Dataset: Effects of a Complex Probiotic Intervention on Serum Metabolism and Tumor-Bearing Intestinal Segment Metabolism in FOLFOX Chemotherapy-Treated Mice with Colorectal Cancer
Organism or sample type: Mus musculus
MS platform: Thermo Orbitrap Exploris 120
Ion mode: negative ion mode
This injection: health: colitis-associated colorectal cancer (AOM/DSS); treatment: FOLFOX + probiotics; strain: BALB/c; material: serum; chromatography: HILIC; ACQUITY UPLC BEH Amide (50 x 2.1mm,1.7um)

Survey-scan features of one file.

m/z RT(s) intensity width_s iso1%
319.046 12 9.1e6 2 -
489.277 12 5.7e6 2 30
117.020 13 5.3e7 2 6
293.177 13 8.0e6 2 -
349.000 13 7.5e6 3 21
201.022 13 3.7e6 3 -
245.011 13 3.5e6 2 -
509.327 13 3.0e6 4 30
465.302 14 1.6e9 3 30
187.006 14 4.7e8 3 7
172.990 14 9.0e7 3 6
479.318 14 2.7e7 3 31
505.333 14 2.5e7 3 31
477.302 14 2.2e7 3 30
265.146 14 1.8e7 3 -
493.333 14 1.3e7 3 32
463.286 14 1.2e7 3 28
268.959 14 1.1e7 2 -
333.006 14 7.4e6 2 -
491.318 14 7.2e6 3 -
547.305 14 6.6e6 3 30
107.050 14 5.3e6 3 -
309.172 14 4.7e6 3 -
507.350 14 4.1e6 3 -
245.047 14 3.4e6 4 -
353.198 14 3.3e6 2 -
321.042 14 3.2e6 3 -
337.204 14 2.6e6 3 -
363.016 14 2.5e6 3 -
201.056 14 2.5e6 3 -
311.167 14 1.2e8 3 19
325.183 14 1.1e8 3 20
339.198 14 6.6e7 3 22
297.151 14 3.8e7 3 16
186.045 14 6.8e6 3 -
481.296 14 6.1e6 3 36
212.001 15 9.8e8 3 8
126.904 15 1.1e7 3 -
233.011 15 8.9e6 4 -
208.076 15 7.1e6 2 -
462.965 15 5.5e6 4 -
132.045 15 2.6e6 3 -
413.198 16 6.1e7 3 24
223.027 16 5.4e7 3 -
239.058 16 4.2e7 3 -
429.372 16 3.5e7 2 -
165.040 16 2.9e7 3 -
313.077 16 2.9e7 3 21
303.051 16 2.0e7 3 13
205.159 16 1.6e7 2 -
425.162 16 1.6e7 3 23
217.016 16 1.4e7 2 -
297.045 16 1.4e7 3 -
119.975 16 1.2e7 2 -
224.026 16 7.2e6 3 -
385.203 16 7.0e6 2 -
112.985 16 7.0e6 3 -
602.445 16 7.0e6 3 -
701.532 16 6.6e6 2 -
399.219 16 5.5e6 2 -
302.055 16 5.3e6 3 -
225.024 16 5.2e6 3 -
240.057 16 5.2e6 3 -
79.957 16 5.0e6 4 -
1010.752 16 4.8e6 2 64
241.055 16 4.8e6 3 -
330.062 16 4.6e6 3 -
203.001 16 3.6e6 5 -
723.516 16 3.4e6 3 -
616.460 16 3.4e6 3 -
79.955 16 2.8e6 3 -
298.045 16 2.5e6 3 -
653.298 16 6.6e7 3 37
72.589 16 2.7e6 2 -
192.980 16 2.3e6 3 -
239.128 17 4.0e7 2 -
195.138 17 3.0e7 2 -
237.185 17 8.0e6 4 -
115.039 17 3.5e6 3 -
427.178 18 7.7e7 3 23
413.304 18 6.6e7 3 -
239.996 18 4.8e6 4 -
281.247 18 1.7e9 2 19
279.232 18 1.5e9 2 19
327.231 18 7.6e8 2 24
283.263 18 6.8e8 7 18
303.231 18 3.6e8 2 22
309.278 18 9.9e7 3 23
561.486 18 9.2e7 2 35
563.502 18 8.2e7 2 38
537.487 18 5.9e7 2 36
535.471 18 4.8e7 3 36
329.247 18 4.7e7 2 30
129.055 18 4.3e7 4 -
293.174 18 4.0e7 3 -
305.247 18 4.0e7 2 18
559.471 18 3.8e7 3 37
307.263 18 2.8e7 2 -
331.263 18 2.4e7 3 21
301.216 18 2.2e7 2 -
311.294 18 1.6e7 3 30
747.513 18 1.1e7 4 68
295.262 18 9.5e6 3 -
533.455 18 9.4e6 3 19
631.470 18 9.2e6 4 -
585.485 18 8.6e6 3 -
297.278 18 8.5e6 6 23
583.470 18 6.7e6 3 -
509.456 18 5.8e6 3 -
237.148 18 5.4e6 3 -
776.557 18 4.6e6 3 32
213.148 18 4.4e6 5 -
557.455 18 4.2e6 3 -
325.309 18 3.0e6 3 -
199.169 18 2.5e6 2 -
816.572 19 6.8e7 2 51
844.602 19 4.0e7 2 47
864.572 19 3.3e7 2 58
818.586 19 3.0e7 2 45
892.602 19 1.4e7 2 63
840.572 19 1.3e7 2 47
868.605 19 1.3e7 3 -
842.586 19 8.2e6 2 -
1012.790 19 3.8e6 3 -
867.545 20 1.1e7 3 56
819.547 20 2.8e7 3 49
847.577 20 2.5e7 3 54
821.560 20 1.8e7 3 44
871.577 20 7.4e6 3 -
895.576 20 6.6e6 3 48
764.552 20 5.9e6 4 -
110.975 20 2.8e6 4 -
249.006 21 3.8e7 3 9
1040.819 21 5.5e6 5 53
1038.804 21 5.4e6 5 55
1064.820 21 3.5e6 4 65
1066.834 21 3.5e6 4 62
254.980 22 1.8e8 3 6
429.193 22 2.8e7 5 22
335.077 22 1.2e7 4 13
377.235 22 7.1e6 3 23
175.024 22 5.9e6 2 -
375.219 22 4.5e6 4 30
379.250 22 3.5e6 4 28
334.081 22 2.9e6 4 -
1084.789 22 2.3e6 4 61
327.231 22 3.5e8 3 23
563.502 22 2.9e7 3 41
562.489 22 1.3e7 3 -
301.215 22 9.5e6 5 -
566.521 22 6.8e6 3 -
182.045 22 5.6e6 3 -
583.469 22 4.8e6 3 -
631.468 22 4.6e6 3 -
585.485 22 4.2e6 3 -
281.263 22 3.9e6 4 -
567.533 22 3.9e6 3 -
609.485 22 3.8e6 3 -
627.460 22 3.5e6 3 -
673.443 22 3.4e6 3 46
587.500 22 3.2e6 3 -
589.517 22 2.5e6 3 -
255.232 23 1.3e9 3 18
253.216 23 1.4e8 3 -
427.177 23 1.1e8 3 22
263.022 23 9.2e7 3 12
344.152 23 5.9e7 3 16
277.216 23 4.1e7 3 20
535.471 23 2.9e7 3 36
537.486 23 2.7e7 3 40
511.471 23 2.4e7 3 34
269.247 23 2.4e7 4 22
559.470 23 2.1e7 3 41
330.136 23 1.6e7 3 -
539.502 23 1.5e7 3 34
415.214 23 1.2e7 3 18
655.470 23 1.1e7 2 -
401.198 23 9.7e6 3 -
351.219 23 8.3e6 4 22
425.162 23 7.2e6 3 -
607.470 23 5.6e6 3 -
509.455 23 5.5e6 3 -
533.455 23 5.3e6 3 44
215.001 23 5.2e6 7 -
625.444 23 2.5e6 3 36
330.172 23 2.2e6 3 -
227.200 24 9.7e7 3 15
225.185 24 3.0e7 3 15
516.258 24 2.0e7 2 -
223.169 24 1.8e7 2 -
373.258 24 1.8e7 3 -
468.258 24 1.7e7 3 -
87.008 24 1.5e7 5 -
241.216 24 1.5e7 3 18
251.200 24 1.3e7 3 -
249.184 24 1.3e7 3 -
470.274 24 1.3e7 2 -
188.019 24 1.1e7 3 -
251.014 24 9.7e6 3 -
242.012 24 6.9e6 3 -
